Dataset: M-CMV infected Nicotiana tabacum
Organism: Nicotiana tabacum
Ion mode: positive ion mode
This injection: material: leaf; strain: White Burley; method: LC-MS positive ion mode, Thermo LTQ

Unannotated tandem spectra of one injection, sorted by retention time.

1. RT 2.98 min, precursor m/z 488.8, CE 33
(198.1) 20 / (199.2) 5 / (200.0) 12 / (244.1) 100 / (245.1) 26 /
(246.1) 66

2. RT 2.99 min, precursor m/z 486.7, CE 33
(197.9) 21 / (244.1) 100

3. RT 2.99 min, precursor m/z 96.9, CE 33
(55.0) 1 / (96.8) 100

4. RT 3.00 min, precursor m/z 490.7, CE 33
(198.0) 15 / (199.0) 6 / (199.9) 11 / (201.0) 4 / (211.1) 6 /
(243.9) 92 / (245.0) 29 / (246.1) 100 / (247.0) 31 / (443.2) 15 /
(444.1) 5 / (471.3) 5 / (473.2) 6 / (480.7) 5

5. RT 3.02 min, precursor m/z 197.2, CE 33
(151.1) 6 / (163.8) 4 / (178.1) 62 / (179.0) 100 / (180.2) 8

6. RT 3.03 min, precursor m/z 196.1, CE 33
(150.0) 6 / (163.9) 7 / (178.0) 100 / (179.1) 11

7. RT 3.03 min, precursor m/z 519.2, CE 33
(204.1) 26 / (329.2) 6 / (357.3) 100 / (487.2) 7

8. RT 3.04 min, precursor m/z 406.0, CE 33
(151.1) 5 / (209.1) 100 / (227.0) 31 / (374.2) 5 / (389.2) 5

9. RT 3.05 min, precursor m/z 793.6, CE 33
(406.4) 35 / (610.7) 27 / (631.5) 56 / (632.4) 100 / (644.5) 32 /
(662.6) 26 / (760.9) 36 / (762.6) 65 / (771.0) 31 / (772.2) 36 /
(774.1) 99 / (775.1) 59 / (775.9) 36 / (778.1) 41

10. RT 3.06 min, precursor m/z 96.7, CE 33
(55.0) 1 / (68.9) 1 / (79.0) 1 / (96.8) 100

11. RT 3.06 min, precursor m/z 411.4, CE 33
(175.1) 9 / (185.1) 10 / (200.9) 20 / (202.9) 83 / (204.0) 7 /
(231.1) 15 / (249.2) 53 / (327.3) 45 / (351.4) 8 / (353.2) 12 /
(355.2) 100 / (356.3) 16 / (393.2) 58 / (394.4) 17

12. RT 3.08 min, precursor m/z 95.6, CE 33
(94.9) 94 / (95.9) 100
